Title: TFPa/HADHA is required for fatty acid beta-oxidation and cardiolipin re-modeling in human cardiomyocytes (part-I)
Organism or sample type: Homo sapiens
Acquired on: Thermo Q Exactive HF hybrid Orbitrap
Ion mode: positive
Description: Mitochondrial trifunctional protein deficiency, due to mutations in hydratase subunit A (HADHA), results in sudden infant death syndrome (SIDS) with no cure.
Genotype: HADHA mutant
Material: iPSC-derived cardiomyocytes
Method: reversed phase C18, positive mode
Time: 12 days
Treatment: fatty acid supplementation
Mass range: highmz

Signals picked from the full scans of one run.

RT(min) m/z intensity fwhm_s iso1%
5.15 1978.3446 9.1e4 4 87
5.15 1987.8732 8.8e4 4 -
5.15 1461.1054 6.3e4 2 -
5.15 1611.5986 6.1e4 4 90
5.15 1633.5844 5.5e4 4 -
5.15 1635.5847 5.3e4 2 -
5.15 1623.5830 4.9e4 3 120
5.15 1646.5921 4.8e4 5 115
5.15 1572.5848 4.1e4 3 -
5.16 1610.0672 8.1e4 5 -
5.16 1998.8609 5.7e4 5 -
5.16 1626.5821 5.7e4 3 98
5.16 1996.3533 5.3e4 2 -
5.16 1600.5985 5.0e4 6 -
5.16 1989.8636 5.0e4 2 103
5.16 1580.5854 4.9e4 3 -
5.16 1629.5870 4.2e4 4 -
5.16 1668.0857 3.8e4 4 -
5.17 1564.1657 3.1e5 3 90
5.17 1575.1279 3.0e5 2 -
5.17 1589.0789 2.9e5 6 -
5.17 1520.1016 9.1e4 3 -
5.17 1994.8635 5.2e4 9 93
5.17 1644.5974 4.7e4 4 -
5.17 1621.5937 4.3e4 2 -
5.17 1585.5888 4.0e4 3 -
5.17 1721.0652 3.9e4 4 -
5.17 1555.1633 3.2e5 3 -
5.17 1540.1584 2.9e5 2 -
5.17 1647.1026 7.8e4 3 -
5.17 1597.0776 7.7e4 2 -
5.17 1279.7825 5.4e4 2 108
5.17 1661.5854 5.0e4 2 93
5.17 1578.6014 4.9e4 2 -
5.17 1553.6005 4.7e4 2 -
5.17 1636.5911 4.7e4 4 -
5.17 1617.0783 4.3e4 4 -
5.17 1590.6203 4.2e4 2 -
5.17 1594.5856 4.2e4 2 -
5.17 1625.6071 4.0e4 3 -
5.17 1999.3712 4.0e4 2 -
5.18 1632.5916 4.3e4 3 -
5.18 1649.5810 4.1e4 2 97
5.19 1669.0886 4.1e4 4 -
5.20 1485.1375 2.4e5 4 -
5.20 1702.0920 6.9e4 2 -
5.20 1514.1669 4.8e5 6 -
5.20 1753.1460 3.7e5 3 106
5.20 1652.1940 2.5e5 4 -
5.20 1680.1160 2.0e5 3 -
5.20 1663.1094 1.8e5 4 87
5.20 1689.1307 1.6e5 2 101
5.20 1751.1164 1.5e5 3 93
5.20 1461.1413 9.6e4 4 -
5.20 1777.1287 9.3e4 2 -
5.20 1775.1074 6.6e4 2 -
5.20 1464.1343 5.9e4 3 -
5.20 1694.2096 5.6e4 3 -
5.21 1703.1224 4.3e5 3 94
5.21 1557.1790 3.9e5 5 -
5.21 1727.1247 3.0e5 2 93
5.21 1243.8014 2.8e5 3 72
5.21 1634.1608 2.0e5 3 82
5.21 1826.1473 1.9e5 2 96
5.21 1720.2282 1.7e5 2 -
5.21 1800.1289 1.1e5 3 65
5.21 1852.1624 1.1e5 2 122
5.21 1821.1963 9.9e4 2 -
5.21 1743.1374 7.8e4 3 113
5.21 1769.1452 4.6e4 2 -
5.21 1436.1365 4.0e4 2 -
5.22 1804.1669 4.7e5 3 108
5.22 1684.1744 3.1e5 3 53
5.22 1830.1818 3.0e5 3 111
5.22 1778.1496 2.8e5 3 94
5.22 1709.1924 2.7e5 3 97
5.22 1675.1646 1.9e5 3 -
5.22 1750.1952 8.7e4 2 -
5.23 1627.1662 3.0e5 4 -
5.23 1489.1663 3.0e5 3 82
5.23 1524.1968 2.6e5 2 -
5.23 1668.1792 2.2e5 3 68
5.23 1680.2380 2.1e5 3 86
5.23 1721.1363 1.7e5 2 114
5.23 1747.1588 1.3e5 3 99
5.24 1449.1621 4.8e5 4 87
5.24 1475.1827 3.6e5 4 94
5.24 1643.1703 3.3e5 3 -
5.24 1636.0774 2.0e5 2 -
5.24 1610.1475 1.8e5 6 -
5.25 1696.2302 4.7e5 4 110
5.25 1540.0824 4.4e5 6 -
5.25 1483.0840 3.4e5 4 -
5.25 1530.0770 3.3e5 2 115
5.25 1985.3322 3.0e5 3 127
5.25 1611.1542 3.0e5 4 -
5.25 1441.0408 2.1e5 2 -
5.25 1512.0417 1.7e5 2 -
5.26 1496.1084 4.1e5 3 -
5.26 1513.0512 2.9e5 3 -
5.26 1620.4400 2.6e5 2 106
5.26 1911.4008 1.3e5 2 -
5.26 1398.0263 3.1e5 3 78
5.27 1631.2187 4.9e5 5 34
5.27 1448.2559 4.0e5 2 103
5.27 1907.8813 1.8e5 7 -
5.27 1499.0561 1.5e5 3 -
5.29 1453.1394 4.8e5 4 -
5.29 1655.1214 1.6e5 3 -
5.30 1878.8679 4.7e5 3 -
5.30 1891.3761 2.1e5 5 -
5.31 1883.8838 3.7e5 3 132
5.32 1408.0657 3.7e5 4 115
5.33 1424.0421 1.7e5 5 -
5.34 1493.1315 4.6e5 7 -
5.34 1909.4059 4.1e5 2 -
5.36 1921.9177 3.6e5 3 152
5.36 1934.9179 3.0e5 6 243
5.37 1478.1063 4.4e5 3 -
5.37 1898.4250 4.3e5 1 -
5.37 1907.4259 4.0e5 1 -
5.38 1542.6396 2.6e5 3 -
5.39 1940.9474 4.8e5 4 -
5.39 1927.9246 4.4e5 5 -
5.40 1547.6278 4.6e5 3 -
5.41 1923.9171 4.7e5 6 -
5.46 1961.4292 4.5e5 5 101
5.46 1948.4285 4.1e5 4 123
5.46 1980.9470 3.7e5 4 186
5.46 1595.6730 3.5e5 3 116
5.46 1961.9214 3.5e5 4 130
5.46 1527.1202 3.0e5 3 -
5.46 1202.8875 2.7e5 3 -
5.46 1994.9541 4.2e5 3 -
5.46 1989.9284 3.6e5 3 -
5.47 1984.4294 3.8e5 4 94
5.47 1995.4447 3.6e5 2 -
5.47 1979.4300 3.3e5 4 -
5.47 1583.6729 3.3e5 2 -
5.47 1570.6604 2.6e5 4 -
5.47 1977.9449 2.6e5 4 -
5.47 1615.1608 1.4e5 3 -
5.48 1202.3826 1.3e5 2 -
5.49 1964.4166 2.7e5 6 90
5.50 1452.0947 4.5e5 7 -
5.50 1654.1863 3.3e5 3 -
5.50 1985.9232 3.3e5 4 77
5.50 1461.0873 3.3e5 5 -
5.50 1964.9158 2.8e5 2 59
5.50 1977.4212 2.5e5 3 -
5.50 1952.4217 2.0e5 3 -
5.50 1586.6523 1.8e5 4 100
5.50 1329.0697 1.6e5 2 -
5.51 1493.2033 4.1e5 4 -
5.51 1499.1220 3.9e5 3 -
5.51 1346.0905 3.8e5 4 105
5.51 1616.1272 3.8e5 2 104
5.51 1482.0692 3.7e5 3 89
5.51 1509.1635 3.6e5 3 -
5.51 1656.2070 3.5e5 4 -
5.51 1599.6513 3.2e5 5 -
5.51 1953.9132 2.5e5 2 -
5.51 1991.9164 2.5e5 4 -
5.51 1442.0559 2.4e5 4 100
5.51 1603.6417 2.1e5 3 -
5.51 1577.6373 2.0e5 4 -
5.51 1581.3886 1.9e5 3 -
5.51 1946.4113 1.1e5 4 -
5.51 1589.6219 1.0e5 3 -
5.51 1989.4298 9.3e4 3 -
5.51 1994.4097 9.1e4 2 -
5.52 1955.3937 1.4e5 3 -
5.52 1969.3968 1.2e5 3 -
5.52 1607.6348 9.5e4 3 -
5.53 1543.0882 4.1e5 3 -
5.53 1937.9029 1.9e5 3 -
5.53 1637.1430 1.8e5 5 -
5.53 1939.8891 1.8e5 7 -
5.53 1938.4046 1.6e5 4 -
5.53 1618.1360 1.5e5 3 -
5.53 1936.3924 1.5e5 4 -
5.53 1321.0785 1.4e5 3 -
5.53 1951.8934 1.4e5 2 98
5.53 1567.6137 1.2e5 5 -
5.53 1933.9012 1.2e5 4 -
5.53 1565.6463 1.2e5 4 -
5.53 1966.8854 1.0e5 4 -
5.54 1516.0913 4.9e5 4 -
5.54 1476.0793 3.8e5 4 119
5.54 1657.2192 1.9e5 3 85
5.54 1410.0520 1.7e5 2 -
5.54 1951.4037 1.6e5 5 93
5.54 1578.6325 1.2e5 3 -
5.54 1945.8922 5.9e4 4 -
5.55 1490.0562 3.3e5 2 83
5.55 1923.8899 1.8e5 3 -
5.55 1914.3694 1.7e5 5 96
5.55 1962.3927 1.7e5 4 -
5.55 1948.3958 1.4e5 3 100
5.55 1633.1208 1.2e5 3 -
5.55 1576.6167 1.1e5 3 -
5.55 1569.6019 5.5e4 4 -
5.56 1554.9263 2.5e5 5 101
5.56 1926.8729 1.6e5 6 109
5.56 1919.3832 1.6e5 2 81
5.56 1913.8921 1.5e5 3 -
5.56 1938.8827 1.4e5 6 -
5.56 1526.6033 1.4e5 3 -
5.57 1453.1004 3.9e5 6 -
5.57 1561.1999 3.6e5 3 -
5.57 1675.2455 2.4e5 5 52
5.57 1910.8672 1.6e5 3 -
5.57 1901.3715 1.5e5 4 90
5.57 1937.3963 1.5e5 6 -
5.57 1872.8507 1.3e5 4 -
5.57 1657.1293 1.1e5 3 -
5.57 1552.6101 1.0e5 4 -
5.57 1966.3715 9.8e4 3 -
5.57 1279.8247 3.7e5 4 103
5.57 1472.0914 3.2e5 7 48
5.57 1309.8323 2.7e5 4 70
5.57 1331.8156 2.6e5 3 68
5.57 1877.8653 2.1e5 3 -
5.57 1914.8676 1.6e5 4 -
5.57 1902.8640 1.5e5 3 118
5.57 1889.8599 1.5e5 3 111
5.57 1880.8446 1.5e5 2 126
5.57 1899.8702 1.5e5 3 95
5.57 1886.3625 1.4e5 4 -
5.57 1880.3554 1.4e5 3 -
5.57 1925.3695 1.3e5 5 -
5.57 1530.5948 1.3e5 3 -
5.57 1871.3446 1.3e5 5 87
5.57 1393.0220 1.3e5 3 -
5.57 1954.3783 1.2e5 6 -
5.57 1518.5843 1.2e5 3 -
5.57 1868.3449 1.1e5 3 -
5.57 1890.3672 1.1e5 4 156
5.57 1542.6020 9.8e4 4 -
5.57 1867.3381 5.3e4 2 -
5.57 1975.8888 5.1e4 4 -
5.58 1892.8433 1.5e5 6 115
5.58 1869.8486 9.6e4 2 89
5.59 1913.3531 8.0e4 4 -
5.60 1917.8614 2.6e5 7 -
5.60 1882.3563 1.5e5 3 -
5.60 1939.8598 1.4e5 4 133
5.60 1952.8654 1.2e5 4 -
5.60 1951.3639 1.2e5 2 86
5.60 1521.5758 7.7e4 3 -
5.61 1894.3598 2.6e5 6 132
5.61 1928.8772 2.3e5 5 -
5.61 1592.1629 2.1e5 2 -
5.61 1493.0518 1.7e5 2 -
5.61 1954.8851 1.7e5 2 99
5.61 1929.3830 1.7e5 5 -
5.61 1916.3670 1.6e5 7 132
5.61 1533.5775 1.5e5 4 -
5.61 1898.8652 1.5e5 5 -
5.61 1947.3611 1.2e5 3 -
5.61 1594.1576 1.1e5 2 -
5.61 1627.2328 1.0e5 2 -
5.62 1438.1426 3.7e5 3 -
5.62 1944.8825 3.3e5 4 59
5.62 1533.0824 2.5e5 6 -
5.62 1956.3779 2.3e5 5 97
5.62 1905.3565 1.9e5 5 163
5.62 1558.5811 1.6e5 4 98
5.62 1575.0482 1.5e5 3 -
5.62 1964.3794 1.4e5 5 -
5.62 1957.8803 1.3e5 4 124
5.63 1550.1204 4.1e5 5 90
5.63 1568.1667 4.0e5 2 -
5.63 1536.3922 3.8e5 3 94
5.63 1930.3622 3.5e5 4 187
5.63 1942.3635 3.0e5 4 111
5.63 1513.3891 2.4e5 3 -
5.63 1469.0587 2.3e5 3 -
5.63 1923.3565 2.2e5 3 100
5.63 1923.8616 1.8e5 5 118
5.63 1927.3599 1.8e5 5 -
5.63 1935.8526 1.7e5 3 -
5.63 1898.3601 1.6e5 4 -
5.63 1938.3648 1.4e5 3 119
5.63 1543.5755 1.4e5 3 -
5.63 1536.5961 1.2e5 6 -
5.63 1937.3603 7.1e4 5 -
5.63 1967.8716 5.7e4 3 172
5.63 1570.1117 2.0e5 4 106
5.63 1911.8678 1.9e5 9 -
5.65 1918.3640 3.9e5 5 146
5.65 1943.8744 3.9e5 5 -
5.65 1897.3737 3.2e5 3 -
5.65 1945.3790 3.1e5 4 -
5.65 1922.8759 2.8e5 6 -
5.65 1546.5826 2.7e5 4 85
5.65 1897.8692 2.6e5 3 -
5.65 1941.3689 1.7e5 4 -
5.65 1935.3613 1.7e5 4 -
5.65 1522.5788 1.4e5 3 101
5.65 1947.8468 9.9e4 4 -
5.66 1895.3691 5.0e5 4 -
5.66 1685.1548 3.9e5 3 113
5.66 1661.1545 3.5e5 3 112
5.66 1479.1246 3.3e5 2 -
5.66 1656.1943 3.3e5 3 105
5.66 1357.8316 3.1e5 3 64
5.66 1335.8505 2.9e5 3 102
5.66 1628.9605 2.8e5 4 79
5.66 1929.8641 2.5e5 5 -
5.66 1956.8773 2.2e5 2 -
5.66 1534.5794 2.1e5 2 89
5.66 1883.8611 2.1e5 3 130
5.66 1883.3613 1.9e5 4 141
5.66 1614.1508 1.9e5 2 75
5.66 1915.3497 1.4e5 3 178
5.66 1488.3139 1.4e5 3 -
5.66 1628.1597 5.5e4 2 -
5.67 1468.1603 1.9e5 2 -
5.67 1783.2254 1.3e5 6 70
5.67 1571.2061 1.1e5 3 -
5.67 1419.0367 9.7e4 4 -
5.67 1786.2315 4.1e4 2 -
5.67 1480.1682 3.8e5 3 -
5.67 1519.1703 3.1e5 2 -
5.67 1508.1918 2.0e5 2 -
5.67 1482.1754 1.4e5 4 -
5.67 1794.2189 7.6e4 3 -
5.68 1785.7368 7.2e4 3 -
5.68 1350.9285 5.6e4 2 -
5.69 1981.3584 4.0e5 4 127
5.69 1439.1278 1.8e5 2 -
5.69 1301.7769 1.2e5 2 80
5.69 1658.2354 1.2e5 6 90
5.70 1562.1389 4.7e5 3 117
5.70 1518.0829 3.8e5 2 -
5.70 1569.2090 2.5e5 6 -
5.70 1701.2543 2.5e5 5 45
5.70 1617.2316 2.4e5 3 -
5.70 1630.2165 2.3e5 2 -
5.70 1670.1667 1.8e5 2 -
5.70 1640.0895 1.8e5 2 136
5.70 1241.8256 1.1e5 3 -
5.70 1308.8827 1.0e5 2 -
5.70 1783.7270 9.8e4 4 -
5.70 1777.7270 7.8e4 3 -
5.71 1219.8038 4.5e5 4 72
5.71 1782.2262 1.2e5 5 -
5.71 1780.2344 1.1e5 3 -
5.71 1769.7289 4.7e4 4 -
5.72 1486.1160 4.7e5 4 82
5.72 1760.2431 3.1e5 3 65
5.72 1593.1242 2.0e5 3 -
5.72 1446.1257 1.4e5 5 107
5.72 1887.3719 1.2e5 3 171
5.72 1887.8837 1.1e5 4 194
5.72 1556.6186 9.9e4 5 -
5.73 1640.2001 5.0e5 4 128
5.73 1615.1830 3.5e5 14 -
5.73 1760.7443 2.9e5 5 53
5.73 1570.1339 2.3e5 5 -
5.73 1899.3872 2.3e5 4 103
5.73 1700.2596 2.2e5 5 -
5.73 1503.0920 1.9e5 6 -
5.73 1552.1590 1.7e5 2 -
5.73 1890.8793 1.6e5 4 151
5.73 1477.0694 1.5e5 3 -
5.73 1484.1026 1.4e5 4 69
5.73 1769.2341 6.9e4 3 -
5.73 1917.9175 6.8e4 4 -
5.73 1504.3313 1.7e5 4 -
5.74 1618.1301 2.6e5 3 100
5.74 1899.8844 2.1e5 5 58
5.74 1654.1895 1.8e5 3 -
5.74 1921.9078 1.7e5 5 116
5.74 1932.3842 1.6e5 7 -
5.74 1902.3604 1.4e5 4 129
5.74 1453.0698 1.3e5 6 -
5.74 1523.6005 1.3e5 4 64
5.74 1896.8998 1.3e5 3 -
5.74 1911.3769 1.2e5 5 -
5.74 1526.5949 1.2e5 3 -
5.74 1907.8785 1.2e5 3 -
5.74 1515.5939 1.1e5 3 -
5.74 1557.6213 8.4e4 5 -
5.74 1890.3775 4.4e4 4 -
5.75 1616.1083 2.2e5 2 -
5.76 1805.2550 5.7e4 5 -
5.77 1934.4004 1.8e5 3 69
5.77 1655.1954 1.6e5 4 -
5.77 1912.3889 1.4e5 3 121
5.77 1912.8901 1.4e5 5 121
5.77 1915.8806 1.3e5 2 76
5.77 1935.9088 1.2e5 3 143
5.77 1923.8908 1.2e5 4 102
5.77 1948.8850 1.2e5 8 128
5.77 1955.4016 1.1e5 5 107
5.77 1979.4041 1.1e5 8 -
5.77 1494.1178 1.1e5 5 -
5.77 1539.6007 1.0e5 3 -
